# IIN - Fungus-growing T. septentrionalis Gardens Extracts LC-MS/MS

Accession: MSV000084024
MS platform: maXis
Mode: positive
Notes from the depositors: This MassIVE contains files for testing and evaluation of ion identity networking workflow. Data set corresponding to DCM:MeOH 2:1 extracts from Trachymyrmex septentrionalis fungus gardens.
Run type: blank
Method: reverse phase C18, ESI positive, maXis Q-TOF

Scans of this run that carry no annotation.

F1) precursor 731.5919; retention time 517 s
184.074	100
589.558	24
575.503	17
728.478	11
590.517	8
729.493	7
113.135	6
137.135	6
185.073	5
186.075	5
590.561	5
592.551	4
198.088	4
377.319	4
97.102	4
577.500	4
576.508	4
247.210	3
173.051	3
145.100	3
591.709	3
564.233	3
587.485	3
199.152	3
317.292	3
549.482	3
589.500	3
121.099	3
133.113	3
223.064	3
125.003	3
592.972	3
177.166	3
208.109	3
184.138	2
561.437	2

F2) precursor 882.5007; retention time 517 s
283.020	100
284.028	60
283.999	46
305.981	43
599.521	43
880.469	34
249.987	33
503.340	30
501.120	29
584.225	28
512.230	27
184.071	26
575.507	24
268.001	24
488.408	24
746.414	23
273.911	23
263.234	22
164.158	22
524.179	22
599.463	22
879.528	20
802.457	20
177.113	19
433.108	19
588.239	19
473.166	18
879.789	18
186.149	18
351.268	18
175.133	18
803.404	18
137.135	17
748.230	17
329.158	17
163.147	17

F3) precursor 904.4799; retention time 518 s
305.980	100
904.481	32
306.982	22
307.985	10
803.570	7
758.483	7
625.247	6
738.502	6
575.493	6
109.099	5
284.998	5
246.913	4
537.130	4
803.524	4
331.074	4
329.899	4
606.228	4
603.539	4
437.199	4
104.107	4
426.231	4
303.992	4
471.137	4
258.964	4
483.251	4
576.522	4
327.014	4
503.111	4
230.960	4
484.257	3
718.476	3
509.045	3
635.464	3
419.084	3
437.121	3
298.168	3

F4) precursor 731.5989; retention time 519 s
184.074	100
576.508	23
575.506	20
589.535	11
590.546	9
728.498	6
185.081	6
337.272	6
587.545	6
98.983	5
306.281	5
313.323	5
591.558	4
324.320	4
141.169	4
186.039	4
593.300	4
235.234	4
592.549	4
728.461	4
105.073	4
491.366	4
577.546	4
96.056	4
173.016	4
183.214	4
388.285	4
729.489	3
709.480	3
554.013	3
195.001	3
279.245	3
599.518	3
186.079	3
239.051	3
384.330	3

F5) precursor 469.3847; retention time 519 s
469.382	100
227.177	17
228.053	17
327.236	13
425.261	11
204.118	10
256.001	10
399.786	9
384.067	8
466.441	6
467.443	6
125.091	6

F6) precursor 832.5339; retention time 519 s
575.501	100
576.511	30
160.059	14
337.269	10
263.239	9
184.073	7
255.025	5
135.123	5
121.099	4
144.060	4
149.133	4
125.086	4
161.068	4
313.264	4
422.280	4
573.479	4
163.150	3
125.135	3
155.007	3
245.240	3
667.312	3
424.255	3
121.084	3
137.138	3
351.065	3
398.295	3
109.100	3
306.976	3
209.192	3
705.494	3
330.166	3
575.618	3
577.514	3
284.010	2
239.232	2
285.998	2

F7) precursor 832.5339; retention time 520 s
575.504	100
576.509	49
577.516	10
160.064	10
263.240	7
290.205	6
123.115	6
109.102	5
314.283	5
102.098	5
423.285	5
239.246	4
160.126	4
295.252	4
393.124	4
161.063	4
159.836	4
283.995	4
313.200	4
189.170	4
211.220	4
216.930	4
236.038	4
242.021	3
256.021	3
503.154	3
114.099	3
100.033	3
283.736	3
285.809	3
380.843	3
466.171	3
132.068	3
221.199	3
258.020	3
663.130	3

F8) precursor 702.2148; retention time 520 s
355.072	100
356.070	48
223.066	43
429.086	30
299.065	30
359.034	30
184.074	28
341.019	27
285.011	25
371.103	25
281.049	24
267.001	16
297.081	16
300.067	16
357.067	15
431.086	14
360.026	13
227.025	10
225.041	10
430.087	10
445.122	9
224.065	9
579.359	9
239.096	8
562.494	8
373.105	8
283.046	8
563.504	7
226.043	7
150.046	7
372.100	7
343.011	6
286.991	6
605.536	6
698.968	6
208.038	5

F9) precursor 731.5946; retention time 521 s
184.072	100
589.547	20
575.505	18
591.525	12
728.482	10
590.549	9
185.077	8
341.021	7
728.544	6
576.504	5
197.080	5
240.102	5
577.507	5
294.289	5
727.472	5
133.113	4
222.222	4
184.130	4
104.109	4
727.952	4
227.035	4
633.489	3
239.068	3
192.991	3
534.528	3
592.561	3
728.326	3
177.113	3
587.495	3
308.298	3
147.065	3
574.464	3
113.134	3
339.283	3
729.588	3
362.040	3

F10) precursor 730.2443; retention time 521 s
184.074	100
575.507	21
589.558	20
728.484	20
727.485	11
591.554	8
592.530	8
587.533	7
124.999	7
429.096	7
239.092	6
576.513	6
147.067	6
197.092	6
185.012	6
337.278	5
141.163	5
133.102	5
228.116	5
590.561	5
343.020	5
164.152	4
371.107	4
191.107	4
345.988	4
225.055	4
167.060	4
198.084	4
116.079	4
355.086	4
416.053	4
135.117	4
590.406	4
240.097	3
418.041	3
257.230	3

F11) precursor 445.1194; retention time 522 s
225.044	100
324.988	65
341.014	59
149.044	57
359.026	53
343.014	47
360.033	43
207.033	41
325.993	31
326.992	27
342.022	25
167.053	25
358.981	22
361.051	16
147.067	16
226.066	16
149.071	15
239.101	13
283.045	12
361.013	12
190.005	11
167.120	11
209.007	11
243.049	11
301.066	11
300.054	10
360.107	10
341.215	10
299.073	9
208.026	9
209.029	9
442.416	9
267.997	8
221.085	8
341.083	8
443.375	7

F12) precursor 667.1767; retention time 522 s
341.017	100
359.028	83
355.072	36
360.032	35
225.044	28
149.045	23
343.013	22
285.011	22
239.094	20
167.055	20
429.088	20
147.064	18
207.032	18
221.083	18
342.023	18
299.061	17
361.024	14
622.029	14
226.048	13
281.049	13
267.003	10
300.048	9
223.065	9
356.070	9
400.978	8
324.988	7
431.084	7
430.086	7
286.021	6
357.081	6
222.087	6
418.990	6
171.034	5
301.059	5
148.066	5
151.039	5

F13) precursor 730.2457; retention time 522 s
184.073	100
728.481	14
589.557	13
727.483	11
727.974	11
575.500	8
590.558	7
589.519	7
587.508	6
710.138	6
337.281	5
591.554	5
590.516	5
111.119	5
215.184	5
445.121	5
189.166	4
185.078	4
135.116	4
305.275	4
321.275	4
342.016	4
95.085	4
592.569	4
355.075	4
444.354	4
341.016	4
359.032	4
104.111	4
167.062	3
306.268	3
235.259	3
184.140	3
727.925	3
224.082	3
241.251	3

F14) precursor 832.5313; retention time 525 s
575.503	100
576.509	39
239.233	12
160.063	11
263.239	11
147.114	9
114.054	9
337.274	8
107.090	8
266.999	8
599.498	7
647.507	7
276.211	6
125.125	6
427.390	6
578.524	5
95.092	5
201.097	5
221.215	5
551.486	5
829.494	5
422.294	5
256.034	4
255.209	4
747.311	4
109.099	4
123.120	4
776.359	4
447.080	4
775.218	4
337.308	4
633.148	4
491.371	4
573.482	4
600.500	4
245.222	3

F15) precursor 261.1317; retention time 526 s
261.131	100
161.089	26
183.087	17
258.119	9

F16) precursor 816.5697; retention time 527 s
603.524	100
575.505	32
604.534	31
135.112	30
313.281	30
115.077	24
355.075	23
701.706	23
184.074	22
110.078	20
377.141	20
599.501	19
373.084	19
244.061	18
144.067	18
285.007	18
511.167	17
503.428	17
605.533	16
339.041	16
228.893	16
563.496	15
480.190	15
190.969	15
805.880	15
167.138	15
183.172	15
600.521	15
341.298	14
123.114	14
190.898	14
393.284	14
754.010	14
97.104	13
351.256	13
468.151	13

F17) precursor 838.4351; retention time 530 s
575.500	100
576.501	67
577.519	32
236.031	31
323.133	31
245.923	23
111.113	18
409.768	18
578.516	18
666.274	18
360.129	17
723.374	17
261.038	16
491.139	16
243.054	16
697.408	16
579.200	15
359.249	15
263.050	14
246.927	13
329.182	13
127.150	13
163.148	13
516.166	13
297.288	13
263.247	13
118.089	12
242.909	12
467.144	12
155.009	12
263.222	12
759.362	12
489.181	12
715.983	12
133.111	11
305.209	11

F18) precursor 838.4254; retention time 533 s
575.502	100
576.511	30
138.055	23
577.540	19
184.071	18
175.134	17
577.499	16
236.028	15
599.493	15
237.955	14
729.387	14
745.387	13
156.130	12
266.054	12
756.977	12
774.421	12
600.516	12
345.247	12
612.378	12
601.515	12
836.502	12
95.089	11
396.143	11
533.480	11
821.700	11
163.151	11
454.784	11
580.172	11
147.119	10
491.052	10
264.245	10
527.151	10
573.495	10
161.130	9
558.206	9
427.131	9

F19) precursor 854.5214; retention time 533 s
283.017	100
575.500	38
280.022	28
120.964	16
356.071	12
591.520	12
415.064	11
190.858	11
125.044	11
480.185	11
306.993	11
178.025	10
576.541	10
262.254	10
305.980	10
258.929	10
263.238	10
717.443	9
355.066	9
442.960	9
184.074	9
349.154	9
345.178	9
330.154	8
599.484	8
255.022	8
348.176	8
482.151	8
561.342	8
589.538	8
267.098	8
395.910	8
604.493	8
837.766	7
851.551	7
852.639	7

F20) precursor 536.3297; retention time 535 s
253.040	100
365.167	64
309.103	56
282.275	30
225.038	24
310.110	23
381.806	23
408.788	21
223.065	20
284.030	13
366.167	13
533.521	13
361.810	13
379.804	12
167.055	11
239.238	11
318.789	10
397.787	10
421.228	10
354.818	10
309.806	9
207.028	9
534.377	9
283.023	9
363.819	9
359.025	8
406.785	8
234.165	8
313.201	8
386.760	8
281.929	8
367.166	8
255.055	8
288.011	8
533.391	8
534.403	7

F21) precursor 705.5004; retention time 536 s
184.074	100
579.377	86
327.076	76
705.501	66
453.222	43
563.504	36
580.360	31
223.064	24
454.217	19
167.117	18
381.129	17
377.187	16
449.212	16
361.022	15
675.960	15
604.542	15
200.106	14
151.146	14
99.084	14
230.093	13
649.490	13
561.376	12
181.946	12
271.188	12
564.548	12
539.122	12
205.190	12
109.096	11
564.510	11
537.805	11
149.047	11
135.112	10
256.065	10
281.033	10
295.114	10
297.076	10

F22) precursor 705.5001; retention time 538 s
184.075	100
579.353	83
453.222	59
563.508	51
705.499	50
580.371	26
279.997	21
264.244	18
165.162	18
681.468	18
645.336	17
192.972	16
284.170	16
157.106	16
534.399	15
239.226	15
125.095	15
286.004	14
343.016	14
371.116	13
194.990	13
245.190	13
328.075	12
359.022	12
341.061	12
355.944	12
454.250	12
377.188	11
454.178	11
266.997	11
561.495	11
248.209	10
341.008	10
689.582	10
371.164	9
689.249	9

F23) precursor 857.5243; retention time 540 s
283.021	100
576.515	30
95.087	22
857.515	20
575.496	18
184.071	17
597.496	16
601.523	13
262.012	12
599.489	12
681.340	11
345.144	10
347.172	10
190.895	9
846.993	9
182.047	9
280.015	9
590.508	9
99.119	9
767.412	9
219.172	8
497.185	8
728.499	8
499.184	8
247.021	8
284.022	8
341.033	8
407.361	8
337.283	8
263.233	8
563.516	8
743.457	8
177.163	7
853.497	7
696.443	7
200.046	7

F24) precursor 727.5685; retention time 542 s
589.523	100
184.074	55
590.526	42
197.082	39
95.088	34
97.103	23
306.281	23
107.085	19
137.133	16
585.492	15
103.050	15
189.167	14
537.484	14
212.108	13
529.358	12
246.231	12
327.298	12
577.216	12
141.167	11
395.419	11
375.250	11
253.256	11
355.083	11
155.009	11
263.235	11
340.287	11
181.091	11
191.071	10
264.237	10
299.274	10
195.093	10
473.247	10
455.315	10
191.107	9
542.483	9
626.232	9

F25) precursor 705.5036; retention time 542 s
184.073	100
453.214	79
579.361	59
430.090	18
580.352	17
327.076	17
564.506	17
561.484	15
194.127	15
239.094	15
563.499	14
359.023	13
300.063	13
299.060	11
562.487	11
268.975	10
326.983	10
225.060	10
301.060	10
149.129	9
306.277	9
327.108	9
617.517	9
265.046	9
682.033	9
358.062	8
109.103	8
453.276	8
488.441	8
342.281	7
611.486	7
645.241	7
563.010	7
377.327	7
565.484	7
379.196	7

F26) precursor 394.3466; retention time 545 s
394.351	100
134.089	10
248.069	10
135.112	10
243.139	9
227.049	9
266.019	8
363.038	8
134.104	6
270.000	5
226.044	5
135.095	4

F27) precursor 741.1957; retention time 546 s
299.062	100
281.053	72
359.030	63
341.020	50
167.058	49
149.045	43
225.045	31
282.052	30
221.084	30
239.095	25
147.067	24
415.036	23
300.062	23
355.068	18
326.969	18
301.062	17
429.094	15
416.034	14
344.976	13
285.008	12
207.032	12
266.997	11
150.047	11
360.027	11
283.045	10
342.013	10
601.512	10
599.498	8
356.064	7
184.073	7
343.011	7
226.051	6
240.099	6
227.046	5
417.036	5
222.084	5

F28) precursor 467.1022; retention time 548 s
467.103	100
167.054	10
124.088	6
148.072	6
142.982	6
163.149	6
465.223	5
299.070	5
226.035	5
362.018	4
166.977	4
345.024	4
343.019	4
400.217	3
460.324	3
385.811	3
225.037	3
403.372	3
437.279	3

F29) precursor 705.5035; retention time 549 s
579.360	100
327.081	92
705.501	85
453.218	59
454.213	50
184.071	47
580.359	32
328.084	31
378.202	24
579.416	23
106.078	20
223.065	19
561.498	18
139.090	18
563.491	17
363.296	16
293.208	15
371.161	15
353.296	14
341.012	14
137.134	13
251.050	13
336.220	13
215.089	13
277.213	13
284.812	13
589.484	12
267.205	12
607.365	12
263.286	12
703.585	12
167.053	12
575.509	12
611.464	11
562.552	11
297.265	10

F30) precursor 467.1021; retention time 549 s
467.104	100
413.219	4
109.101	4
257.275	4
341.026	4
226.063	4
212.195	4
299.138	4
209.035	4
147.065	3
225.045	3
343.016	3
213.137	3
465.437	3
313.292	3
439.318	3
465.223	2
449.814	2

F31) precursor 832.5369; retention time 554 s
575.499	100
576.504	47
160.059	35
236.030	26
255.028	16
204.183	13
99.083	13
121.094	12
313.260	11
418.946	10
829.251	10
114.071	10
241.250	9
577.494	9
321.161	9
109.102	9
172.091	8
816.536	8
600.493	8
599.505	8
292.050	8
235.994	8
203.182	8
422.280	8
589.508	8
473.334	7
617.525	7
226.039	7
138.048	7
454.210	7
581.881	7
663.320	7
188.066	7
563.066	7
580.404	7
95.084	7

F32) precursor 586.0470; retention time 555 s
558.020	100
475.997	43
586.048	32
393.967	26
177.126	18
203.078	17
477.983	16
249.042	16
559.006	16
455.993	15
147.047	15
246.199	14
471.265	13
583.261	12
476.945	12
559.037	9
494.949	9
230.076	7
123.132	7
458.981	6
558.822	6
277.796	6
584.508	5

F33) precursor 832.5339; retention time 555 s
575.507	100
576.511	35
160.063	17
236.031	16
577.516	9
255.025	8
123.118	8
239.236	8
719.462	8
144.936	7
829.545	7
590.523	7
659.524	6
578.593	6
599.513	6
218.015	6
137.133	6
578.501	6
649.511	5
177.163	5
591.532	5
97.103	5
429.304	5
657.019	5
480.175	5
560.947	5
748.503	5
386.290	5
347.133	4
579.346	4
470.317	4
622.451	4
167.095	4
457.243	4
120.964	4
603.493	4

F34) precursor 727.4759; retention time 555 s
589.514	100
727.484	53
590.517	43
184.074	31
575.516	28
111.090	25
95.092	23
337.290	23
178.969	17
137.135	17
686.425	16
281.051	15
266.268	14
247.097	13
395.356	13
469.235	13
239.241	13
368.091	11
381.294	11
423.006	11
429.100	11
179.183	11
296.300	11
587.517	11
400.979	11
560.242	11
561.440	10
569.406	10
551.342	10
543.242	10
155.012	10
149.132	9
327.293	9
263.230	9
583.483	9
515.953	9

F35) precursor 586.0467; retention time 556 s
558.018	100
393.970	50
586.046	36
559.009	24
584.263	20
475.972	19
455.992	18
444.106	18
147.114	17
539.929	17
331.947	15
583.282	15
243.938	14
541.321	14
583.403	14
109.103	14
281.135	14
371.967	14
445.283	13
412.001	13
584.504	13
583.255	13
495.005	12
584.328	12
166.171	11
226.114	11
545.332	11
527.480	11
539.410	11
477.985	10
398.289	10
477.015	10
348.272	9
494.015	9
190.920	8
247.914	7

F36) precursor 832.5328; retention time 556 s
575.500	100
236.030	52
576.508	50
160.061	33
337.276	27
239.241	24
240.218	19
97.103	16
255.021	13
577.516	13
748.998	12
775.515	12
684.982	12
263.234	12
589.541	11
313.270	11
447.283	11
832.529	11
127.109	10
425.221	10
738.006	10
127.083	10
245.232	10
599.495	9
600.537	9
719.450	9
207.138	9
302.099	9
457.225	9
749.528	8
135.108	8
95.085	8
830.639	8
355.066	8
508.413	8
119.085	8

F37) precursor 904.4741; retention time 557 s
305.979	100
286.995	20
575.507	19
690.624	17
619.436	15
391.386	15
377.324	14
289.993	13
258.958	13
345.223	12
804.722	12
822.436	12
717.416	12
325.079	12
412.296	12
246.909	12
696.503	11
717.462	11
331.206	11
242.052	11
335.182	11
165.958	10
285.008	10
190.905	10
643.540	10
738.497	10
230.919	9
252.171	9
396.229	9
759.448	9
842.511	9
844.086	9
629.190	9
743.354	9
901.668	9
263.075	9

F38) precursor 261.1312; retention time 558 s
261.130	100
203.061	13
122.072	11
164.113	6
217.118	6
229.140	6
204.863	5

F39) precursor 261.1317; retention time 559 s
261.131	100
186.054	15
123.083	13
145.101	10
168.075	9
152.984	8
207.123	5

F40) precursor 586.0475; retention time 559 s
558.015	100
559.028	30
475.994	26
133.089	16
557.960	16
393.985	15
232.971	13
523.270	12
207.024	11
177.128	11
342.256	11
455.948	11
455.992	10
315.253	10
177.162	10
473.982	9
584.492	9
557.768	9
337.107	9
411.984	8
417.150	8
299.258	7
583.871	7
281.310	7
248.980	7
282.265	7
147.097	7
260.177	7
191.074	6
388.203	6
125.988	6
558.554	5
254.925	5
317.085	5
563.681	5
561.398	4
